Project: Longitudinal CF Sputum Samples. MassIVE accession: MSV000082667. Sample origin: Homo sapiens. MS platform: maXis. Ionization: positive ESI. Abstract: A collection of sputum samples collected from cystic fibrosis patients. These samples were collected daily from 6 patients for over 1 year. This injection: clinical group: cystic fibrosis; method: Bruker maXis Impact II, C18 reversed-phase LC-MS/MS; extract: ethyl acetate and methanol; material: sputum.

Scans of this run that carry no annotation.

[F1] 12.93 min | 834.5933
mz = [834.5983,832.5952,831.7024,830.5610,778.6003,777.5942,776.6020,775.5226,774.5199,773.5026,768.5920,767.5729,766.5685,709.5226,707.5020,654.6190,653.6129,652.6084,651.5288,650.5096,649.5204,627.5394,361.2774,341.3013,185.0771,184.0737,146.9847,86.0950];
intensity = [22,15,4,3,4,11,6,4,4,13,6,5,9,5,3,3,3,8,5,6,11,7,7,3,12,100,8,6];

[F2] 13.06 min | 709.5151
mz = [709.5193,707.5139,706.5349,666.4614,665.4570,664.4534,663.4499,609.3953,608.3918,607.3876,553.3252,552.3281,551.3277,550.1398,496.3200,496.2681,495.2674,448.3343,439.2002,387.2336,193.1896,185.0758,184.0733,135.0792,125.1312,124.9974,109.1035,104.1081];
intensity = [4,3,2,3,7,14,42,9,19,50,9,13,40,2,2,10,25,3,8,3,2,7,100,2,2,2,3,2];

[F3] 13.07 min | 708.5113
mz = [706.5367,705.5794,665.4686,664.4549,663.4524,609.3873,608.3932,607.3918,552.3303,551.3290,496.2728,495.3076,495.2636,185.0769,184.0728,124.9985];
intensity = [3,2,2,10,28,3,15,34,9,24,5,3,12,7,100,2];

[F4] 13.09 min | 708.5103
mz = [706.5349,665.4539,664.4534,663.4522,609.3898,608.3883,607.3868,553.3357,552.3309,551.3270,496.2632,495.3575,495.2686,439.2033,186.0779,185.0754,184.0729];
intensity = [4,3,7,26,4,11,30,3,7,36,9,3,28,3,5,7,100];

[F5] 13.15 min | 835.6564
mz = [835.6490,833.5724,832.5881,778.6048,777.6064,776.5927,776.5394,775.5237,774.5101,773.5124,768.5784,766.5750,747.4973,708.4979,654.6090,653.6052,653.5493,652.5992,651.5288,649.5166,389.3040,362.2769,361.2744,207.9990,203.1777,185.0753,184.0729,146.9827];
intensity = [12,4,7,4,7,13,5,5,3,7,5,3,3,3,2,5,3,12,9,8,4,4,9,3,3,5,100,17];

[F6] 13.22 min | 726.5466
mz = [726.5458,724.5469,723.5392,681.4752,669.4973,669.4446,668.4965,667.4827,666.4833,665.4686,664.4702,585.5251,545.4504,544.4981,543.4926,542.4895,541.4741,540.4707,523.4780,392.2840,390.2748,339.2890,338.2747,337.2718,184.0719,164.0078,146.9816,145.9957];
intensity = [18,17,24,11,16,31,46,28,62,17,25,27,16,29,16,67,27,25,17,12,18,75,17,100,86,26,57,12];

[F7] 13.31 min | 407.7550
mz = [356.1921,355.1921,354.1952,347.1835,337.1825,336.1679,335.1668,328.1572,327.1510,312.0217,311.1609,307.1314,274.0302,264.2676,252.9577,217.0369,213.0393,203.0162,189.0054,185.0080,184.0716,176.9871,174.9977,170.9906,163.0148,142.9991,124.9974,86.0977];
intensity = [24,100,23,16,21,22,47,14,12,12,18,11,12,26,12,14,11,12,33,21,91,12,13,14,62,11,18,21];

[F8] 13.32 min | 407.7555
mz = [405.2724,365.1932,356.1893,355.1930,354.1781,353.1814,347.1845,338.1802,337.1866,335.1642,333.1475,327.1617,312.0281,285.1154,264.2669,256.0050,252.9553,252.1369,240.1025,237.1142,203.0170,189.0042,184.0746,173.0077,163.0156,157.0152,134.9941,124.9995];
intensity = [8,8,27,100,13,36,14,12,33,67,11,10,10,13,23,10,9,9,8,12,10,12,64,12,38,8,10,23];

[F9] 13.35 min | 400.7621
mz = [389.2636,380.2563,370.2428,368.2279,357.2278,355.1911,353.1763,339.2188,337.1828,335.1667,333.1447,331.2133,322.2112,312.0305,274.0101,269.1349,257.9980,256.0026,255.0662,253.9575,252.9504,214.9337,184.0723,171.0321,151.0217,124.9989,86.0954,83.0835];
intensity = [22,15,22,17,17,26,16,37,37,46,27,34,22,14,36,14,14,87,17,17,14,16,100,15,22,15,26,15];

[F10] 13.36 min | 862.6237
mz = [860.5084,845.6066,844.6215,833.4878,606.5483,605.5474,604.5346,603.5327,602.5239,601.5233,577.5105,540.5314,523.5196,522.5228,521.5075,520.5063,505.3403,504.3391,502.5007,479.3264,478.3263,361.2705,282.2774,265.2749,264.2654,253.2751,252.2639,184.0730];
intensity = [7,15,15,6,6,36,11,37,12,12,9,7,8,11,28,100,6,32,25,10,10,6,7,10,69,6,6,62];

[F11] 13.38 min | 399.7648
mz = [389.2617,380.2647,379.7634,357.2292,355.1868,354.1786,340.2171,339.2194,337.1902,335.1676,333.1502,332.2187,331.2132,322.2105,321.2080,314.2043,313.2013,295.1965,275.0150,274.0163,264.2643,256.0006,240.0098,184.0747,163.0158,125.0019,95.0839,86.0983];
intensity = [14,13,11,93,22,10,15,100,21,18,9,20,72,13,43,12,16,28,11,16,14,37,11,44,26,16,17,11];

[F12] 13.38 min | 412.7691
mz = [365.1931,357.2273,355.2123,353.1764,347.1888,340.2237,339.2209,337.2094,336.1690,335.1644,332.2168,329.1796,328.1648,327.1555,321.2100,312.0293,259.9831,256.0037,252.9540,239.2362,187.0051,184.0731,181.0253,163.0150,154.9428,125.0004,104.1080,86.0966];
intensity = [20,30,15,13,13,22,100,27,13,28,18,14,13,16,26,13,18,29,17,14,13,60,22,15,20,26,14,29];

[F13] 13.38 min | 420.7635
mz = [419.2537,375.2228,357.2285,356.1988,355.1914,353.1745,345.2081,343.2066,340.2337,339.2214,338.1844,337.2011,337.1812,336.1735,335.1698,331.2137,331.1349,327.1538,322.2188,321.2114,269.0093,256.0100,234.9670,213.9521,184.0750,163.0169,125.0009,86.0945];
intensity = [10,11,53,14,71,15,12,9,13,100,17,27,20,14,24,38,12,9,14,26,12,10,10,13,13,17,17,11];

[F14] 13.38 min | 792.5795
mz = [792.5801,788.6161,735.5270,734.5109,733.5154,608.5668,607.5510,606.5505,605.5482,604.5346,603.5346,352.2875,341.3054,267.2636,265.2514,264.2721,186.0806,185.0759,184.0725,104.1069];
intensity = [5,3,2,3,4,4,9,31,62,6,8,3,2,4,3,2,2,6,100,2];

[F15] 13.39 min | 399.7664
mz = [380.2594,371.2545,358.2360,357.2288,355.1883,353.1737,349.2235,340.2179,339.2186,337.2040,336.1737,335.1641,331.2110,322.2143,321.2081,314.2052,313.2033,295.1876,274.0111,264.2616,258.0381,256.0014,247.1169,224.0984,184.0722,163.0168,124.9988,86.0960];
intensity = [13,7,7,65,12,13,12,21,100,31,10,34,47,8,29,13,14,12,16,7,7,29,8,7,28,14,15,18];

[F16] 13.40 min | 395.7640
mz = [390.7865,389.2310,369.2096,349.2251,344.2196,343.1938,340.2279,339.2145,338.2049,335.1559,332.2184,331.2123,327.1584,316.9698,314.2136,313.2053,309.1586,295.1894,266.9106,252.8926,246.9914,233.1239,228.0523,213.9556,195.9409,180.9547,163.0137,144.1046];
intensity = [13,15,10,19,10,13,12,10,10,17,22,100,12,10,12,28,17,15,10,10,10,11,13,11,13,11,15,11];

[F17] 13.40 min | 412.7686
mz = [402.2935,384.2559,365.1939,361.1830,357.2284,355.1960,353.1707,347.1868,340.2298,339.2206,337.2019,335.1661,333.1566,331.2176,329.1815,327.1623,319.1904,313.2033,312.0270,311.1653,307.1314,256.0035,240.1005,190.9644,184.0722,181.0214,172.9558,125.0005];
intensity = [24,17,21,21,56,28,18,19,28,100,39,54,18,41,21,22,20,20,20,18,18,30,17,22,25,25,17,20];

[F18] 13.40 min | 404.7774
mz = [376.7715,366.8466,357.2302,355.2048,354.1949,353.1775,347.1910,343.1902,339.2202,337.2065,335.1648,331.2149,322.2089,321.2133,319.2009,311.1552,295.1913,264.2675,255.9992,239.2327,213.0413,198.9694,184.0725,163.0174,144.9969,124.9999,95.0872,86.0977];
intensity = [15,16,39,65,15,49,19,31,63,100,53,43,19,21,42,18,28,41,18,20,17,27,75,20,21,25,20,19];

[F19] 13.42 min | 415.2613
mz = [365.2087,357.2316,356.1944,348.1813,347.1864,345.2093,343.1900,340.2228,339.2193,337.2060,335.1641,331.2150,330.1866,329.1855,327.1669,325.1460,313.2065,312.0288,311.1661,309.1595,295.1888,256.0072,216.9756,213.9761,184.0710,163.0147,124.9991,104.1074];
intensity = [20,62,19,22,50,32,19,26,100,21,57,76,19,35,26,19,22,28,33,20,36,24,19,19,28,26,27,22];

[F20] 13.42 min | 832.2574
mz = [832.2669,830.6929,830.6044,829.9848,829.9498,829.8149,829.6682,829.6070,829.4247,828.6749,826.4014,822.7621,809.8365,805.1625,799.4590,797.4199,688.4064,671.4010,642.4682,605.5469,361.2738,359.2665,339.2881,331.1950,204.1063,203.1003,184.0732,120.0833];
intensity = [34,55,18,19,15,26,39,17,24,46,16,14,14,18,21,16,30,27,17,19,39,16,20,19,19,38,100,14];

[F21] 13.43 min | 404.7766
mz = [384.1642,357.2326,356.1921,355.1909,353.1789,347.1917,345.2032,339.2188,338.2124,337.2016,336.1667,335.1616,333.1488,331.2144,327.1686,321.2079,313.2037,266.9704,264.2674,255.9980,240.0956,215.0580,184.0741,163.0138,162.9440,124.9993,104.1078,86.0960];
intensity = [11,19,14,100,25,28,12,58,25,86,11,61,18,51,12,32,16,11,12,12,18,13,42,11,12,24,13,31];

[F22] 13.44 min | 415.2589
mz = [357.2361,355.1916,353.1775,349.2284,348.1931,347.1829,340.2242,339.2198,337.2033,337.1792,336.1661,335.1614,333.1434,331.2166,330.0348,329.1753,327.1575,325.1586,321.2086,313.2043,295.1965,258.0407,256.0034,216.9795,184.0769,163.0158,124.9990,83.0882];
intensity = [39,58,39,32,35,79,69,100,40,36,40,49,30,70,44,41,45,32,31,78,30,33,47,40,43,57,64,31];

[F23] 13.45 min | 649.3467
mz = [636.0151,626.3315,626.2158,602.3253,597.9210,586.3237,564.8710,553.7783,520.5072,487.2790,474.7500,473.2140,420.0611,366.1452,264.2650,245.1293,233.1644,231.1069,218.1414,217.1373,215.1374,203.1017,172.1179,138.0558,136.0694,129.1038,120.0808,86.0981];
intensity = [23,18,15,18,17,13,12,14,12,16,14,14,17,15,22,21,15,16,13,100,19,15,24,22,12,34,27,25];

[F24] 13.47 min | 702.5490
mz = [563.5377,561.5234,559.5076,364.2610,340.2934,339.2871,338.2787,337.2727,245.1299,217.1369,185.0786,184.0731,86.0975];
intensity = [3,3,2,7,4,14,3,8,5,15,4,100,2];

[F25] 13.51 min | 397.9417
mz = [388.1739,376.1049,365.7372,361.1971,357.2304,340.2174,339.2180,335.1663,332.2137,331.2159,321.2084,320.0928,313.2057,312.3881,311.0295,308.0368,295.1909,267.1114,255.9957,252.1431,242.1156,213.9575,213.9336,169.0363,138.9406,120.0827,110.0733,95.0846];
intensity = [18,10,11,12,48,16,100,46,11,66,20,10,22,11,11,10,15,15,17,11,12,20,11,12,10,30,22,11];

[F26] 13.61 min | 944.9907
mz = [944.9979,936.3285,922.0045,886.6036,840.1066,819.7693,779.6851,751.4914,724.7177,721.7578,711.1960,654.3052,640.9269,594.2170,574.7488,521.5117,510.2200,497.2371,496.7294,406.1242,366.1321,264.2732,263.1367,256.0822,220.1121,201.1061,191.1158,104.0583];
intensity = [100,28,39,30,42,43,33,34,39,29,31,33,46,30,31,29,33,28,31,28,58,29,28,28,35,30,36,31];

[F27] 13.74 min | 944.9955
mz = [944.9918,840.6594,830.4260,781.7859,779.6439,775.8962,741.7910,741.7228,739.9895,738.9998,733.8241,718.6898,718.6050,717.8661,682.5536,665.7433,636.8126,597.6362,527.7761,515.4252,391.1834,353.9401,339.1551,277.1691,264.9725,193.0802,165.0891,135.0010];
intensity = [100,25,24,33,25,23,21,22,37,21,29,23,23,21,25,34,47,27,24,27,23,39,30,35,30,26,32,36];
